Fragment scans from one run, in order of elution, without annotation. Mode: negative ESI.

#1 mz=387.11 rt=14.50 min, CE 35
341.26 100.0

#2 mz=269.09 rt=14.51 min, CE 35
178.93 100.0
88.84 44.0
160.98 5.2
142.94 3.0
119.00 2.4

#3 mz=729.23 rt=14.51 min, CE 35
385.22 100.0
386.24 47.5
387.13 37.9
708.32 32.8
566.08 20.4
477.23 19.1
344.95 17.5
549.06 14.6
711.44 9.7
600.52 7.8
387.99 6.2
709.45 6.0
299.96 3.9
366.44 3.4
427.38 3.4
223.41 3.1
567.20 3.1
316.95 2.9
691.25 2.3

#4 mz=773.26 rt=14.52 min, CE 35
754.40 100.0
613.37 63.4

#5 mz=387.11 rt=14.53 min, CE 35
341.16 100.0

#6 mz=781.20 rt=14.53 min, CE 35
599.96 100.0
717.67 97.8
462.31 93.7
736.96 92.0
707.33 58.4
763.80 57.2
672.45 47.2
762.49 43.7
387.08 32.4
744.34 24.1

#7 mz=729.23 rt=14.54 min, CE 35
386.14 100.0
385.18 73.1
639.13 15.9
387.36 13.4
446.20 12.9
708.22 12.5
512.32 11.3
684.26 10.9
711.03 10.2
566.18 9.8
495.29 9.4
471.05 6.8
710.23 5.2
326.14 5.2
685.99 4.6
325.12 4.3
483.36 3.5
476.80 3.0
368.91 3.0

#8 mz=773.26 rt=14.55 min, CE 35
592.28 100.0
701.26 88.1
431.18 52.2
754.48 43.4
755.44 27.7
521.97 24.2
657.65 18.4
665.37 14.7

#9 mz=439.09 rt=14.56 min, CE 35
259.06 100.0
341.17 67.2
277.07 45.9
421.26 44.8
179.01 19.8
160.90 8.6
392.93 6.9
378.99 6.9
262.90 6.9
143.15 4.1
323.12 3.5
394.02 3.4
133.13 2.7
395.06 2.1

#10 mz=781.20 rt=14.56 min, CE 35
387.07 100.0
439.07 79.1
762.31 78.2
732.05 76.7
468.43 58.2
232.01 57.5
707.47 42.6
721.53 40.5
282.37 38.3
261.68 30.3
609.57 20.7

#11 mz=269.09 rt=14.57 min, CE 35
180.05 100.0
178.99 75.4
88.98 45.1
89.94 30.7
162.16 9.7
119.06 9.5
252.11 9.4
225.80 7.4
210.14 7.2
161.12 7.1
144.05 4.7
193.07 3.9
119.90 2.7
228.18 2.6
212.13 2.5
181.25 2.3
139.99 2.2

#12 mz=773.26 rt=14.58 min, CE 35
698.65 100.0
773.63 69.0
683.00 68.0
657.49 66.5
518.26 39.3

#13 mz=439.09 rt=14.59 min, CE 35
259.06 100.0
341.23 96.8
277.13 68.7
421.29 59.8
160.96 29.2
178.88 17.0
379.12 9.3
348.35 7.5
403.31 7.4
142.84 5.8
394.31 5.1
221.07 4.9
168.05 4.7
349.49 3.3
383.27 2.7
161.81 2.2
361.06 2.1
196.11 2.0

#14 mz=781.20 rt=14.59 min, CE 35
736.46 100.0
560.36 96.7
439.06 61.6
762.28 41.8
266.28 38.7
386.37 24.0
590.10 18.7

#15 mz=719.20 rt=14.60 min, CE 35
377.10 100.0
658.04 24.4
527.14 22.7
341.16 19.6
598.11 10.9
436.37 10.2
437.32 10.0
550.04 9.4
374.07 9.2
629.06 7.2
556.85 7.1
659.14 7.1
631.12 5.3
496.26 4.7
523.30 4.2
538.40 4.0
467.04 4.0
576.45 3.8
412.03 2.0

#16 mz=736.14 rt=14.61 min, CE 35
454.11 100.0
574.13 46.4
676.14 29.7
556.22 21.9
394.10 10.0
514.15 4.7
616.18 4.3
412.20 3.5
484.17 3.3
334.06 2.5
395.13 2.5
466.19 2.4

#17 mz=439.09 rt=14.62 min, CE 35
341.11 100.0
259.14 84.9
421.28 77.2
379.06 37.9
179.03 31.0
160.93 29.0
277.10 28.9
349.05 13.2
294.57 8.1
263.02 7.9
394.41 6.7
392.13 6.5
307.89 5.3
159.22 4.3
401.39 4.2
322.94 3.7
305.17 3.0
185.10 2.8
348.17 2.6
257.79 2.4

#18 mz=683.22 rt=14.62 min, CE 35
341.15 100.0

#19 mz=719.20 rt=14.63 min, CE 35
376.99 100.0
628.61 20.4
629.30 17.0
523.00 12.1
538.75 11.8
659.24 10.9
658.07 9.7
588.24 8.7
599.14 8.6
555.84 8.6
587.14 8.4
574.08 8.1
700.70 5.9
640.10 5.6
340.86 5.4
436.29 5.2
575.23 5.1
214.08 5.0
564.94 4.9
556.97 4.8
527.23 4.5
333.37 3.9
593.16 3.6
607.41 3.6
672.88 3.0
222.18 2.9
377.59 2.7
429.11 2.0

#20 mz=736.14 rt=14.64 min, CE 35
454.08 100.0
574.11 47.1
676.17 32.4
556.21 22.9
394.06 10.0
514.06 4.4
616.25 3.3
395.11 2.5
412.14 2.2

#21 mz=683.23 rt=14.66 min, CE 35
341.11 100.0

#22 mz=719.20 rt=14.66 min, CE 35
377.12 100.0
315.35 16.0
659.21 15.5
357.92 14.7
255.62 13.9
628.20 13.2
587.76 9.1
658.28 8.2
574.21 7.8
547.68 7.4
527.59 6.8
376.00 6.3
436.15 5.9
275.32 5.9
672.72 4.8
700.34 4.8
437.27 4.7
701.52 4.3
556.38 3.8
341.31 2.9
484.40 2.6

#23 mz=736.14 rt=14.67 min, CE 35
454.13 100.0
574.08 41.4
676.25 31.5
556.17 22.2
394.07 9.1
514.16 3.9
412.20 3.0
395.10 2.7
334.04 2.4
484.12 2.3
616.22 2.0
658.16 2.0

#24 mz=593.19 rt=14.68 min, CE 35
503.22 100.0
341.02 43.3
251.14 39.4
179.11 6.6
502.57 5.9
323.07 5.4
424.46 4.8
425.14 4.3
443.14 2.2
383.25 2.1

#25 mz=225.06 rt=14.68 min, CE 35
178.99 100.0
165.06 18.0
207.06 17.7
167.08 9.3
176.96 8.7
197.12 7.2
181.23 6.8
195.22 4.7
152.92 3.3
163.28 3.3
164.07 3.3
189.10 3.1
96.55 3.0
137.06 2.3
135.21 2.3
150.92 2.2

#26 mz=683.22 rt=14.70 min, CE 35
341.15 100.0

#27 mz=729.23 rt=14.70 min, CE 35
388.17 100.0
639.96 76.8
670.09 71.3
685.42 49.6
223.99 48.1
387.33 42.7
618.70 36.2
709.32 34.1
384.12 31.9
567.81 27.9
710.21 24.8
448.21 24.2
631.20 21.9
446.22 21.3
711.04 19.1
383.36 14.2
385.88 14.2

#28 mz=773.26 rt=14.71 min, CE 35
658.66 100.0
676.18 36.5
491.82 26.6
756.32 25.2

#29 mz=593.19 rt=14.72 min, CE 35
503.16 100.0
340.97 41.7
251.08 37.4
424.92 13.5
179.00 6.7
323.23 5.5
442.97 4.4
383.24 2.7
221.09 2.3
280.83 2.1

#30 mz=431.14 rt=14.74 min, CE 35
341.13 100.0
161.05 5.5

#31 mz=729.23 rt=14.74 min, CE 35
709.66 100.0
422.91 91.5
512.25 73.0
385.28 60.2
700.02 54.4
448.30 33.8
386.45 25.3

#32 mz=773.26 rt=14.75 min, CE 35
390.82 100.0
403.27 65.2
423.79 47.2
624.54 41.8
654.91 40.3
492.03 21.5
432.45 19.7

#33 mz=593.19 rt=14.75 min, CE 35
503.08 100.0
251.11 34.3
340.94 33.3
424.94 7.2
178.94 4.6
323.19 3.6
443.28 2.5
280.90 2.0

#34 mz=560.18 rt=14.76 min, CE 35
218.13 100.0
469.11 38.6
217.00 35.1
470.15 16.2
341.45 8.2
379.05 4.1
277.04 3.7
235.08 3.3
395.06 3.1
431.24 2.8
377.44 2.8
200.13 2.8
550.85 2.8
396.34 2.7
215.02 2.5

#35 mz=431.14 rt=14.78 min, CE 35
341.15 100.0
161.04 5.4
178.96 2.4

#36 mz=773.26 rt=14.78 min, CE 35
756.71 100.0
737.16 40.0
684.00 30.0
513.99 27.9
432.22 15.2

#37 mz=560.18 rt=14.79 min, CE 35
218.10 100.0
216.97 42.2
469.17 16.9
470.14 9.4
200.16 5.6
542.27 4.6
479.25 4.3
541.07 4.1
397.08 2.9
351.35 2.3
336.13 2.2
516.27 2.2

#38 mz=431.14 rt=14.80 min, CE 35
343.10 100.0
342.16 80.0
341.16 39.6
161.03 5.7
162.01 2.5
162.99 2.1

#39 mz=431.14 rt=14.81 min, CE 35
341.12 100.0
161.05 4.9
179.00 2.5

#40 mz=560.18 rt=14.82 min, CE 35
218.05 100.0
217.01 38.5
470.09 16.3
200.02 13.7
468.95 6.9
541.06 4.0
377.11 3.9
550.54 3.0
513.73 2.4
215.18 2.2
396.98 2.1

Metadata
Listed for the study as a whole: food metagenome, blank sample
MS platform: LTQ-FT (Thermo Fisher Scientific)
Sample: organism: food metagenome; food: Lactic acid bacteria beverages
Project: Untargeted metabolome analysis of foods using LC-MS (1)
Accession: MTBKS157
